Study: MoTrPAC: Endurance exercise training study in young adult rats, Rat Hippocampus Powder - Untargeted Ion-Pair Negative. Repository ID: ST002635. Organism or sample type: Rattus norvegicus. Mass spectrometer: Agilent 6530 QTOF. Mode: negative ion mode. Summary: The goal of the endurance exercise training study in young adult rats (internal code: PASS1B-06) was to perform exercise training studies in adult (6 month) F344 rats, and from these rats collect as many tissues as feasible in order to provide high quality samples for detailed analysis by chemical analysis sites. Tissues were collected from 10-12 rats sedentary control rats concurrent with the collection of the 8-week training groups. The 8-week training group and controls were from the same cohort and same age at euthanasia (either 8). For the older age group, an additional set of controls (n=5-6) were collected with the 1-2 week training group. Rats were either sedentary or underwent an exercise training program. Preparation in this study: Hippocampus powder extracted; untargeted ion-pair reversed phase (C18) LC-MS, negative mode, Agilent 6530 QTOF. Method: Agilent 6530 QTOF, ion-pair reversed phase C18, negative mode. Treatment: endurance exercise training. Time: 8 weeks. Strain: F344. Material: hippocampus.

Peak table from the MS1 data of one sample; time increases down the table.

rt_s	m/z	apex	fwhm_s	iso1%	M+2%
736	538.996	1.3e3	7	-	-
736	629.992	1.3e3	18	-	-
736	623.978	1.0e3	10	-	-
736	668.942	9.2e2	10	-	-
737	463.013	3.3e3	8	-	-
737	225.927	2.4e3	27	-	-
737	545.015	1.9e3	14	24	-
737	465.989	1.8e3	9	-	-
737	583.961	1.1e3	13	-	-
737	671.982	1.1e3	19	-	-
737	498.982	9.7e2	6	-	-
738	744.990	8.9e2	8	-	-
738	381.009	8.8e2	13	-	-
739	547.990	1.6e3	9	-	-
739	507.976	1.1e3	17	-	-
739	119.035	9.7e2	15	-	-
739	662.989	9.5e2	11	-	-
739	541.977	9.5e2	7	-	-
740	621.002	1.3e3	13	-	-
740	505.001	1.3e3	22	-	-
740	276.991	1.1e3	31	-	-
740	580.988	1.1e3	11	-	-
740	730.623	9.0e2	27	-	-
741	430.328	1.5e3	10	-	-
743	1181.373	1.1e3	5	-	-
744	472.003	9.9e2	8	-	-
744	650.816	9.0e2	19	-	-
747	414.261	1.8e3	11	-	-
748	310.904	1.0e3	12	-	-
749	425.971	9.3e2	21	-	-
750	399.322	1.0e3	11	-	-
751	924.125	8.9e2	10	-	-
752	294.983	1.1e3	10	-	-
753	879.887	1.5e3	5	-	-
755	905.746	9.8e2	31	-	-
758	1033.991	9.8e2	32	-	-
758	1075.701	8.9e2	41	-	-
762	990.724	9.2e2	33	-	-
764	653.039	9.0e2	7	-	-
765	326.990	9.0e2	8	-	-
766	231.944	1.5e3	5	-	-
766	639.047	8.8e2	12	-	-
768	339.301	9.0e2	12	-	-
770	669.035	1.0e3	5	-	-
770	683.038	9.5e2	24	-	-
771	613.016	1.0e3	8	-	-
772	425.339	1.2e3	8	-	-
772	399.322	1.1e3	12	-	-
772	649.020	9.7e2	10	-	-
774	675.042	1.4e3	8	-	-
774	633.028	1.1e3	13	-	-
774	701.048	9.7e2	6	-	-
774	699.034	9.6e2	7	-	-
774	715.039	8.9e2	18	-	-
775	641.039	1.2e3	22	-	-
775	797.042	1.1e3	12	-	-
775	697.025	1.1e3	14	-	-
775	643.038	1.1e3	16	-	-
775	667.047	1.0e3	15	-	-
775	637.031	9.9e2	12	-	-
775	731.036	9.2e2	14	-	-
776	681.040	1.3e3	9	-	-
776	717.050	1.2e3	8	-	-
776	711.034	1.1e3	18	-	-
776	815.044	8.9e2	13	-	-
777	691.046	1.5e3	15	-	-
777	401.338	1.1e3	20	-	-
778	777.042	1.1e3	6	-	-
778	665.042	9.2e2	5	-	-
779	558.327	2.0e3	7	-	-
779	735.039	1.2e3	15	-	-
779	428.276	1.1e3	9	-	-
779	859.042	8.8e2	7	-	-
780	669.026	1.5e3	10	-	-
780	703.041	1.5e3	7	-	-
780	693.035	1.2e3	7	-	-
780	636.010	1.1e3	21	-	-
780	833.035	9.1e2	17	-	-
781	663.023	1.5e3	8	-	-
781	653.038	1.4e3	9	-	-
781	687.047	1.2e3	14	-	-
781	387.026	9.7e2	28	-	-
781	775.048	8.9e2	6	-	-
782	717.032	1.1e3	5	-	-
782	707.031	1.1e3	12	-	-
782	647.044	1.1e3	7	-	-
782	595.036	1.1e3	11	-	-
782	581.026	1.0e3	9	-	-
782	721.049	1.0e3	6	-	-
782	795.032	9.2e2	13	-	-
782	868.072	8.8e2	8	-	-
783	773.033	1.3e3	14	-	-
783	675.032	1.3e3	12	-	-
783	661.030	1.1e3	8	-	-
783	831.045	9.9e2	22	-	-
783	399.323	9.4e2	18	-	-
784	809.040	1.3e3	13	-	-
784	683.052	1.1e3	5	-	-
784	827.051	1.0e3	11	-	-
784	763.043	1.0e3	12	-	-
784	617.020	1.0e3	13	-	-
784	829.049	9.3e2	24	-	-
785	472.003	1.5e3	6	-	-
785	801.046	1.3e3	11	-	-
785	733.044	1.3e3	23	-	-
785	673.039	1.0e3	6	-	-
785	813.052	1.0e3	6	-	-
786	551.035	1.1e3	11	-	-
786	625.029	1.1e3	23	-	-
786	869.055	1.0e3	7	-	-
787	661.041	1.6e3	27	-	-
787	899.048	1.3e3	12	-	-
787	765.044	1.2e3	23	-	-
787	697.039	1.1e3	8	-	-
787	627.030	1.1e3	4	-	-
787	915.041	1.0e3	15	-	-
787	577.035	8.9e2	8	-	-
788	859.053	1.4e3	8	-	-
788	713.030	1.3e3	14	-	-
788	659.036	1.3e3	25	-	-
788	789.049	1.2e3	12	-	-
788	705.043	1.2e3	15	-	-
788	845.039	1.1e3	14	-	-
788	887.061	1.0e3	18	-	-
788	889.042	9.2e2	16	-	-
789	378.154	2.2e3	7	-	-
789	356.172	2.0e3	6	-	-
789	601.036	1.3e3	9	-	-
789	637.039	1.3e3	9	-	-
789	551.029	1.3e3	15	-	-
790	375.180	1.9e3	5	-	-
790	805.040	1.3e3	16	-	-
790	460.156	1.3e3	7	-	-
790	927.055	1.1e3	23	-	-
790	625.046	1.0e3	6	-	-
790	636.017	9.5e2	16	-	-
790	961.054	9.3e2	17	-	-
790	975.059	9.2e2	13	-	-
791	293.175	1.4e3	7	-	-
791	897.041	1.3e3	18	-	-
791	629.022	1.2e3	10	-	-
791	831.037	1.2e3	13	-	-
791	881.053	1.2e3	9	-	-
791	885.058	1.1e3	10	-	-
791	617.050	1.0e3	14	-	-
791	505.008	1.0e3	16	-	-
791	585.031	9.8e2	14	-	-
791	824.037	9.1e2	7	-	-
791	937.045	9.0e2	15	-	-
792	719.045	1.2e3	10	-	-
792	861.037	1.1e3	22	-	-
792	834.042	9.9e2	21	-	-
792	545.029	9.5e2	16	-	-
793	759.041	1.7e3	5	-	-
793	671.044	1.5e3	24	-	-
793	819.047	1.5e3	16	-	-
793	865.045	1.4e3	12	-	-
793	799.050	1.4e3	16	-	-
793	675.042	1.3e3	5	-	-
793	643.039	1.3e3	6	-	-
793	633.039	1.2e3	7	-	-
793	877.051	1.2e3	16	-	-
793	834.061	9.9e2	8	-	-
794	593.030	1.6e3	34	-	-
794	691.035	1.4e3	10	-	-
794	807.053	1.4e3	8	-	-
794	919.036	1.4e3	9	-	-
794	747.052	1.3e3	10	-	-
794	811.049	1.3e3	12	-	-
794	875.050	1.2e3	9	-	-
795	805.053	1.6e3	6	-	-
795	629.044	1.4e3	14	-	-
795	657.033	1.3e3	22	-	-
795	869.045	1.2e3	7	-	-
795	889.046	1.2e3	7	-	-
795	794.041	1.0e3	10	-	-
795	742.053	1.0e3	18	-	-
796	773.037	1.7e3	9	-	-
796	597.037	1.3e3	29	-	-
796	561.025	9.0e2	12	-	-
796	670.042	8.9e2	11	-	-
797	787.041	1.7e3	11	-	-
797	641.041	1.3e3	16	-	-
797	853.037	1.3e3	21	-	-
798	765.055	1.7e3	7	-	-
798	747.040	1.6e3	6	57	-
798	634.035	1.2e3	19	-	-
798	907.057	1.1e3	16	-	-
798	929.054	1.1e3	34	-	-
798	660.037	1.1e3	20	-	-
798	554.009	1.0e3	38	-	-
798	951.064	9.8e2	10	-	-
799	807.038	1.7e3	22	-	-
799	761.040	1.7e3	9	-	-
799	757.047	1.7e3	10	-	-
799	867.051	1.6e3	13	-	-
799	691.046	1.6e3	10	-	-
799	801.057	1.6e3	10	-	-
799	783.057	1.5e3	27	-	-
799	809.039	1.4e3	10	-	-
799	647.031	1.3e3	13	61	-
799	712.049	1.2e3	16	-	-
800	707.041	2.0e3	9	-	-
800	731.044	1.5e3	12	-	-
800	833.057	1.5e3	10	-	-
800	857.059	1.4e3	6	-	-
800	613.034	1.3e3	11	-	-
800	655.041	1.3e3	25	-	-
800	885.047	1.3e3	20	-	-
800	949.064	1.2e3	23	-	-
800	649.039	1.2e3	21	-	-
800	875.037	1.1e3	12	-	-
800	676.032	1.1e3	10	-	-
801	803.047	2.0e3	53	-	-
801	739.038	2.0e3	18	-	-
801	873.039	1.7e3	17	-	-
801	859.040	1.7e3	15	-	-
801	667.037	1.6e3	28	-	-
801	837.046	1.5e3	19	-	-
801	813.049	1.5e3	11	-	-
801	775.041	1.5e3	18	-	-
801	643.026	1.4e3	7	-	-
801	615.036	1.4e3	25	-	-
801	631.023	1.3e3	19	-	-
801	722.037	1.3e3	7	-	-
801	696.045	1.2e3	12	-	-
801	639.033	1.2e3	19	-	-
801	625.033	1.1e3	10	-	-
801	941.039	1.1e3	13	-	-
801	955.053	1.1e3	15	-	-
801	943.064	1.1e3	7	-	-
801	967.042	1.0e3	22	-	-
801	810.031	1.0e3	7	-	-
801	921.060	9.5e2	16	-	-
801	756.048	9.5e2	14	-	-
802	689.042	1.6e3	62	-	-
802	609.030	1.3e3	15	-	-
802	881.062	1.2e3	10	-	-
802	635.034	1.2e3	14	-	-
802	619.031	1.2e3	32	-	-
802	963.055	1.1e3	37	-	-
802	549.018	8.9e2	5	-	-
803	633.033	2.2e3	43	-	-
803	683.034	2.1e3	43	45	-
803	687.033	2.0e3	41	-	-
803	759.043	1.9e3	9	-	-
803	659.039	1.6e3	21	-	-
803	913.064	1.4e3	25	-	-
803	692.051	1.1e3	19	-	-
803	736.053	1.1e3	23	-	-
803	561.038	1.0e3	7	-	-
803	658.038	9.7e2	8	-	-
803	702.041	9.6e2	9	-	-
804	925.059	1.5e3	22	-	-
804	915.056	1.4e3	22	-	-
804	919.038	1.3e3	6	-	-
804	581.027	1.3e3	13	-	-
804	569.024	1.1e3	26	-	-
804	947.060	1.0e3	13	-	-
804	112.986	1.0e3	31	-	-
804	856.065	1.0e3	11	-	-
804	608.034	9.9e2	12	-	-
804	902.071	9.3e2	10	-	-
805	805.048	2.1e3	35	-	-
805	755.048	1.8e3	13	-	-
805	831.052	1.8e3	6	-	-
805	795.044	1.7e3	24	-	-
805	825.042	1.5e3	7	-	-
805	778.052	1.5e3	14	-	-
805	746.051	1.4e3	14	-	-
805	945.058	9.4e2	12	-	-
805	674.035	9.0e2	7	-	-
806	458.240	2.2e3	6	-	-
806	845.052	2.0e3	12	-	-
806	807.044	1.9e3	8	-	-
806	693.038	1.7e3	15	-	-
806	645.037	1.6e3	23	-	-
806	919.050	1.5e3	46	-	-
806	627.036	1.5e3	32	-	-
806	607.033	1.5e3	27	-	-
806	909.053	1.5e3	30	-	-
806	933.057	1.4e3	25	-	-
806	784.055	1.4e3	17	-	-
806	897.078	1.3e3	8	-	-
806	591.027	1.1e3	20	-	-
806	969.064	1.0e3	32	-	-
806	876.049	9.1e2	10	-	-
807	555.354	2.7e3	6	-	-
807	717.032	1.9e3	16	-	-
807	853.053	1.7e3	42	54	-
807	671.032	1.7e3	11	-	-
807	851.050	1.6e3	15	-	-
807	891.057	1.6e3	42	-	-
807	850.048	1.5e3	17	-	-
807	663.035	1.5e3	30	-	-
807	838.054	1.1e3	11	-	-
807	792.056	1.1e3	8	-	-
807	941.057	1.1e3	23	-	-
807	937.062	1.0e3	14	-	-
808	827.044	2.3e3	34	-	-
808	839.046	2.0e3	29	-	-
808	729.050	1.9e3	10	-	-
808	867.059	1.8e3	27	-	-
808	681.032	1.7e3	26	-	-
808	823.042	1.7e3	15	-	-
808	707.048	1.6e3	11	-	-
808	834.048	1.6e3	10	-	-
808	883.055	1.5e3	26	-	-
808	327.197	1.3e3	6	-	-
808	800.045	1.3e3	8	-	-
808	927.068	1.3e3	29	-	-
808	752.039	1.3e3	10	-	-
808	892.047	1.0e3	14	-	-
808	708.027	1.0e3	11	-	-
808	585.019	9.3e2	12	-	-
808	399.322	9.1e2	13	-	-
809	835.054	2.1e3	35	-	-
809	813.039	2.0e3	10	-	-
809	753.047	2.0e3	38	55	-
809	817.051	2.0e3	37	-	-
809	735.045	2.0e3	29	-	-
809	873.047	1.9e3	13	-	-
809	869.062	1.8e3	29	-	-
809	723.049	1.8e3	19	-	-
809	681.022	1.7e3	13	-	-
809	897.059	1.6e3	20	62	-
809	617.029	1.6e3	22	-	-
809	653.039	1.5e3	8	-	-
809	601.031	1.5e3	17	-	-
809	690.043	1.4e3	19	-	-
809	613.023	1.4e3	11	-	-
809	798.055	1.2e3	12	-	-
809	816.042	1.1e3	18	-	-
809	824.065	9.8e2	15	-	-
809	595.027	9.4e2	17	-	-
810	316.921	2.2e3	11	-	-
810	837.055	2.0e3	27	-	-
810	767.050	2.0e3	30	-	-
810	801.049	2.0e3	37	-	-
810	757.036	1.7e3	12	-	-
810	647.029	1.6e3	9	-	-
810	679.037	1.6e3	31	-	-
810	877.059	1.6e3	27	-	-
810	951.065	1.2e3	13	-	-
810	848.068	1.1e3	17	-	-
810	640.048	1.1e3	8	-	-
810	676.044	1.0e3	13	-	-
810	984.998	9.8e2	8	-	-
810	700.036	9.0e2	11	-	-
811	739.047	2.0e3	18	-	-
811	709.038	1.9e3	46	-	-
811	855.055	1.8e3	44	-	-
811	845.056	1.7e3	25	-	-
811	833.047	1.7e3	5	-	-
811	889.055	1.6e3	23	-	-
811	641.043	1.4e3	9	-	-
811	587.019	1.2e3	41	-	-
811	589.027	1.2e3	15	-	-
811	854.047	1.1e3	5	-	-
811	583.024	8.9e2	14	-	-
812	861.055	2.2e3	39	-	-
812	739.034	2.1e3	24	-	-
812	761.048	2.0e3	24	-	-
812	695.038	1.9e3	20	-	-
812	795.055	1.8e3	6	-	-
812	825.050	1.7e3	27	-	-
812	661.030	1.6e3	22	-	-
812	899.054	1.6e3	26	-	-
812	893.055	1.5e3	27	-	-
812	685.036	1.5e3	41	-	-
812	911.059	1.4e3	21	65	-
812	766.043	1.4e3	17	-	-
812	587.011	1.4e3	11	-	-
812	786.049	1.3e3	22	-	-
812	726.028	1.3e3	9	-	-
812	756.057	1.2e3	8	-	-
812	722.055	1.1e3	14	-	-
812	943.076	1.1e3	17	-	-
812	718.045	1.1e3	13	-	-
812	931.076	9.9e2	4	-	-
812	975.070	9.4e2	7	-	-
813	749.046	2.0e3	27	-	-
813	809.048	1.9e3	33	-	-
813	863.058	1.9e3	39	-	-
813	725.041	1.9e3	43	-	-
813	707.036	1.8e3	6	-	-
813	697.037	1.8e3	37	50	-
813	731.035	1.7e3	7	-	-
813	645.028	1.6e3	22	62	-
813	849.050	1.6e3	24	-	-
813	842.056	1.5e3	17	-	-
813	637.028	1.5e3	24	-	-
813	716.039	1.5e3	29	-	-
813	804.045	1.5e3	16	-	-
813	619.021	1.4e3	22	-	-
813	625.024	1.4e3	9	-	-
813	714.046	1.3e3	7	-	-
813	664.037	1.2e3	7	-	-
813	694.053	1.2e3	9	-	-
813	732.049	1.2e3	28	-	-
